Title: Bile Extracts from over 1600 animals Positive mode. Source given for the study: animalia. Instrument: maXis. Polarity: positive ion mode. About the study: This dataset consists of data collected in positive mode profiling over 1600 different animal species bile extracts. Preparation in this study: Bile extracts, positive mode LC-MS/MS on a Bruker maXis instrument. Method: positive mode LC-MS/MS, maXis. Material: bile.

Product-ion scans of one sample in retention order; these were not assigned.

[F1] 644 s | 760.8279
Mass | 158.964 | 174.015 | 176.068 | 184.071 | 216.922 | 218.922 | 219.004 | 222.988 | 226.880 | 226.949 | 236.922 | 239.209 | 270.976 | 284.949 | 286.052 | 286.912 | 286.981 | 294.926 | 352.002 | 352.895 | 354.858 | 354.889 | 362.929 | 420.886 | 422.882 | 488.875 | 551.528
int | 40 | 7 | 7 | 41 | 74 | 29 | 7 | 7 | 7 | 100 | 6 | 6 | 7 | 9 | 6 | 7 | 7 | 9 | 6 | 29 | 8 | 15 | 17 | 16 | 10 | 7 | 6

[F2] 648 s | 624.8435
Mass | 149.021 | 158.962 | 162.049 | 200.949 | 216.885 | 216.924 | 218.923 | 226.901 | 226.951 | 228.944 | 245.930 | 270.964 | 288.923 | 294.932 | 312.940 | 331.955 | 351.966 | 413.977 | 418.991 | 455.980 | 475.990 | 477.986 | 494.008 | 540.016 | 541.019 | 557.997 | 622.027 | 623.034
int | 5 | 27 | 8 | 7 | 5 | 42 | 8 | 5 | 66 | 4 | 6 | 6 | 5 | 5 | 4 | 8 | 4 | 6 | 5 | 8 | 9 | 11 | 5 | 17 | 6 | 9 | 100 | 27

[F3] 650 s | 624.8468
Mass | 135.004 | 146.995 | 158.963 | 172.033 | 200.944 | 215.974 | 216.920 | 218.913 | 226.947 | 227.956 | 297.111 | 298.029 | 393.958 | 413.973 | 415.057 | 418.983 | 455.883 | 455.995 | 477.975 | 539.967 | 540.018 | 541.012 | 558.024 | 587.263 | 621.268 | 621.850 | 622.023 | 623.024
int | 6 | 8 | 32 | 5 | 5 | 5 | 44 | 8 | 93 | 5 | 5 | 5 | 5 | 5 | 5 | 6 | 5 | 5 | 6 | 7 | 18 | 7 | 8 | 5 | 6 | 5 | 100 | 19

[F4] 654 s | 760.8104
Mass | 135.004 | 149.018 | 158.965 | 176.068 | 184.068 | 185.087 | 200.934 | 216.882 | 216.919 | 218.918 | 226.951 | 228.954 | 244.974 | 270.967 | 294.939 | 352.871 | 352.899 | 354.054 | 354.893 | 356.976 | 362.903 | 420.878 | 422.885 | 430.909 | 488.859 | 691.506 | 694.518 | 758.611
int | 7 | 5 | 15 | 6 | 16 | 5 | 5 | 13 | 34 | 14 | 100 | 7 | 5 | 5 | 9 | 6 | 17 | 6 | 5 | 6 | 9 | 11 | 8 | 6 | 5 | 5 | 5 | 5

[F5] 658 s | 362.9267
Mass | 158.965 | 162.054 | 226.951 | 227.037 | 360.367 | 361.150 | 361.237 | 361.288
int | 100 | 12 | 29 | 5 | 12 | 9 | 9 | 6

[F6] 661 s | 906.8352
Mass | 135.001 | 158.962 | 175.137 | 176.066 | 216.924 | 226.950 | 227.948 | 228.956 | 241.067 | 268.934 | 270.981 | 283.256 | 294.892 | 294.939 | 298.016 | 299.125 | 312.956 | 344.216 | 362.924 | 364.930 | 428.982 | 430.910 | 431.064 | 431.876 | 497.007 | 498.864 | 498.900 | 635.835
int | 7 | 11 | 2 | 5 | 5 | 100 | 5 | 2 | 4 | 4 | 5 | 2 | 3 | 15 | 4 | 3 | 3 | 2 | 39 | 4 | 3 | 21 | 2 | 3 | 3 | 4 | 4 | 3

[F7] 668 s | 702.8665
Mass | 158.965 | 226.950 | 227.952 | 294.939 | 362.924
int | 23 | 100 | 4 | 6 | 11

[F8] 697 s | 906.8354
Mass | 158.965 | 167.057 | 225.045 | 226.038 | 226.950 | 227.957 | 239.091 | 240.093 | 294.939 | 299.063 | 300.066 | 301.060 | 355.070 | 356.080 | 357.008 | 357.066 | 359.026 | 360.038 | 361.020 | 362.927 | 373.070 | 415.045 | 429.090 | 430.082 | 430.906 | 431.068 | 498.865 | 498.903
int | 10 | 6 | 6 | 5 | 100 | 5 | 17 | 10 | 15 | 13 | 5 | 4 | 19 | 6 | 4 | 6 | 12 | 5 | 5 | 29 | 4 | 6 | 9 | 4 | 18 | 4 | 4 | 7

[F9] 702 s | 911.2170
Mass | 158.960 | 167.056 | 168.057 | 225.042 | 226.952 | 239.097 | 240.092 | 241.094 | 294.942 | 299.063 | 300.059 | 301.060 | 355.073 | 356.070 | 357.049 | 357.068 | 359.026 | 360.020 | 361.024 | 362.911 | 362.938 | 374.080 | 416.034 | 429.079 | 430.088 | 430.907 | 431.095 | 911.212
int | 13 | 15 | 9 | 24 | 51 | 37 | 20 | 10 | 10 | 34 | 14 | 11 | 41 | 19 | 14 | 16 | 20 | 13 | 15 | 12 | 9 | 11 | 10 | 17 | 19 | 8 | 22 | 100

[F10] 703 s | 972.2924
Mass | 158.963 | 159.980 | 176.070 | 216.917 | 226.950 | 227.955 | 238.028 | 270.987 | 278.936 | 294.908 | 294.937 | 295.948 | 362.923 | 363.925 | 397.206 | 405.986 | 430.907 | 498.858 | 498.915 | 562.937 | 566.865 | 634.869 | 656.763
int | 15 | 4 | 5 | 5 | 100 | 4 | 4 | 5 | 4 | 6 | 26 | 5 | 48 | 4 | 4 | 4 | 54 | 8 | 12 | 4 | 6 | 9 | 5

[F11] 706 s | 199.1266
Mass | 123.018 | 137.054 | 138.060 | 148.973 | 154.051 | 155.022 | 156.171 | 169.037 | 169.076 | 171.067 | 173.021 | 181.111 | 182.116 | 183.090 | 185.112
int | 7 | 10 | 8 | 6 | 10 | 8 | 9 | 13 | 38 | 6 | 6 | 100 | 13 | 6 | 6

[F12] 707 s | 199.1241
Mass | 125.054 | 153.040 | 153.063 | 169.048 | 169.081 | 171.070 | 181.116 | 182.120 | 185.113
int | 4 | 5 | 6 | 16 | 30 | 5 | 100 | 10 | 4

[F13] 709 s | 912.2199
Mass | 135.006 | 158.971 | 167.051 | 216.908 | 216.927 | 225.038 | 226.951 | 239.095 | 240.093 | 241.087 | 294.942 | 296.981 | 299.057 | 300.067 | 301.049 | 355.064 | 357.070 | 358.999 | 359.035 | 360.036 | 361.002 | 362.938 | 429.110 | 430.089 | 430.913 | 431.088 | 434.060 | 912.218
int | 8 | 9 | 7 | 9 | 8 | 11 | 49 | 17 | 16 | 13 | 8 | 11 | 10 | 10 | 9 | 16 | 17 | 8 | 18 | 11 | 9 | 11 | 8 | 14 | 13 | 12 | 8 | 100

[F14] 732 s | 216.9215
Mass | 120.086 | 144.083 | 146.975 | 147.090 | 147.115 | 148.110 | 150.105 | 150.974 | 151.978 | 159.115 | 160.107 | 161.101 | 161.123 | 164.990 | 165.994 | 173.102 | 174.093 | 175.139 | 176.133 | 188.147 | 199.107 | 203.106 | 215.007
int | 4 | 5 | 5 | 4 | 4 | 5 | 4 | 30 | 5 | 4 | 8 | 6 | 6 | 100 | 8 | 5 | 4 | 7 | 4 | 6 | 5 | 4 | 4

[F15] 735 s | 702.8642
Mass | 158.963 | 184.073 | 226.951 | 227.952 | 294.937 | 362.924 | 430.910
int | 22 | 3 | 100 | 4 | 4 | 10 | 3

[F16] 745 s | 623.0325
Mass | 125.992 | 204.980 | 248.977 | 287.950 | 289.942 | 309.955 | 311.948 | 312.939 | 329.956 | 331.950 | 351.957 | 352.946 | 353.953 | 373.968 | 393.967 | 395.963 | 413.979 | 415.972 | 416.950 | 455.986 | 457.983 | 475.996 | 477.987 | 540.008 | 541.009 | 558.017 | 559.021 | 623.033
int | 5 | 5 | 6 | 9 | 8 | 6 | 7 | 4 | 6 | 11 | 11 | 6 | 6 | 6 | 21 | 5 | 14 | 19 | 4 | 20 | 12 | 23 | 42 | 100 | 13 | 32 | 5 | 89

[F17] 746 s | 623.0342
Mass | 125.991 | 204.970 | 287.943 | 289.942 | 291.940 | 292.922 | 309.944 | 331.956 | 333.955 | 351.961 | 353.957 | 393.968 | 395.967 | 413.975 | 415.972 | 455.984 | 457.979 | 475.996 | 477.918 | 477.989 | 478.992 | 495.989 | 540.006 | 541.012 | 558.018 | 559.018 | 602.024 | 623.031
int | 6 | 5 | 6 | 8 | 6 | 4 | 5 | 14 | 4 | 8 | 7 | 26 | 6 | 16 | 10 | 24 | 6 | 25 | 6 | 43 | 5 | 5 | 100 | 11 | 39 | 4 | 5 | 86

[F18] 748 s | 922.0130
Mass | 226.953 | 301.141 | 304.900 | 356.860 | 651.217 | 677.984 | 678.956 | 794.069 | 922.018
int | 3 | 11 | 3 | 3 | 3 | 5 | 4 | 3 | 100

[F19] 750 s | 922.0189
Mass | 266.917 | 286.917 | 301.144 | 333.069 | 376.828 | 459.131 | 473.762 | 489.127 | 593.637 | 621.995 | 643.960 | 644.000 | 705.974 | 762.138 | 789.942 | 790.006 | 922.009
int | 4 | 3 | 17 | 2 | 3 | 3 | 3 | 2 | 2 | 3 | 2 | 3 | 3 | 4 | 3 | 2 | 100

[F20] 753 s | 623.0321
Mass | 204.974 | 269.940 | 287.948 | 289.941 | 290.928 | 291.937 | 311.951 | 329.955 | 331.951 | 333.938 | 351.959 | 352.941 | 353.950 | 373.965 | 391.977 | 393.971 | 395.973 | 413.975 | 415.972 | 455.988 | 457.982 | 475.994 | 477.987 | 478.988 | 540.007 | 541.008 | 558.018 | 623.032
int | 5 | 4 | 6 | 7 | 5 | 5 | 4 | 4 | 17 | 5 | 9 | 4 | 4 | 4 | 6 | 28 | 5 | 14 | 17 | 24 | 8 | 25 | 43 | 5 | 100 | 15 | 34 | 89

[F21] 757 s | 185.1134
Mass | 97.968 | 98.952 | 98.974 | 101.937 | 113.960 | 114.959 | 115.957 | 116.973 | 118.944 | 118.967 | 119.967 | 125.960 | 126.961 | 130.966 | 131.974 | 132.947 | 132.970 | 133.956 | 133.974 | 136.951 | 142.961 | 148.926 | 148.963 | 150.954 | 154.955 | 155.971 | 159.968 | 177.980
int | 67 | 7 | 11 | 7 | 50 | 7 | 7 | 65 | 11 | 18 | 7 | 10 | 7 | 8 | 100 | 10 | 15 | 9 | 7 | 33 | 13 | 7 | 56 | 26 | 11 | 8 | 20 | 12

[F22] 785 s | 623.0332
Mass | 204.975 | 245.937 | 269.938 | 287.946 | 289.945 | 290.929 | 291.939 | 329.959 | 331.954 | 333.953 | 351.960 | 353.954 | 373.963 | 391.975 | 393.971 | 395.966 | 413.975 | 415.973 | 416.961 | 455.989 | 457.985 | 475.993 | 477.989 | 478.989 | 540.006 | 541.009 | 558.017 | 623.033
int | 3 | 3 | 5 | 5 | 8 | 3 | 4 | 5 | 12 | 4 | 9 | 5 | 4 | 3 | 23 | 5 | 15 | 16 | 3 | 22 | 8 | 22 | 38 | 5 | 100 | 11 | 33 | 88

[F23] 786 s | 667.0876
Mass | 331.953 | 455.995 | 475.996 | 477.988 | 540.006 | 621.899 | 622.030 | 623.029 | 623.995 | 624.045
int | 2 | 4 | 2 | 4 | 11 | 5 | 100 | 16 | 2 | 3

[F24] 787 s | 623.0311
Mass | 248.977 | 269.938 | 287.946 | 289.940 | 290.926 | 311.949 | 329.958 | 331.951 | 333.950 | 349.964 | 351.960 | 353.954 | 373.961 | 391.976 | 393.968 | 395.967 | 413.977 | 415.972 | 455.988 | 457.984 | 475.994 | 477.989 | 478.989 | 540.005 | 541.008 | 558.019 | 559.017 | 623.032
int | 4 | 4 | 4 | 6 | 4 | 4 | 5 | 12 | 5 | 4 | 10 | 5 | 6 | 4 | 23 | 4 | 14 | 18 | 23 | 7 | 24 | 43 | 5 | 100 | 12 | 36 | 4 | 96

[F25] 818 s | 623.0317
Mass | 269.938 | 287.948 | 289.943 | 290.928 | 291.937 | 311.949 | 329.959 | 331.955 | 333.951 | 351.958 | 352.942 | 353.955 | 373.963 | 393.969 | 395.967 | 413.978 | 415.972 | 455.990 | 457.984 | 475.993 | 477.987 | 478.984 | 540.006 | 541.009 | 558.016 | 559.022 | 623.032
int | 4 | 5 | 7 | 4 | 5 | 4 | 5 | 16 | 4 | 9 | 4 | 6 | 5 | 28 | 4 | 15 | 16 | 20 | 6 | 24 | 39 | 6 | 100 | 12 | 36 | 4 | 98
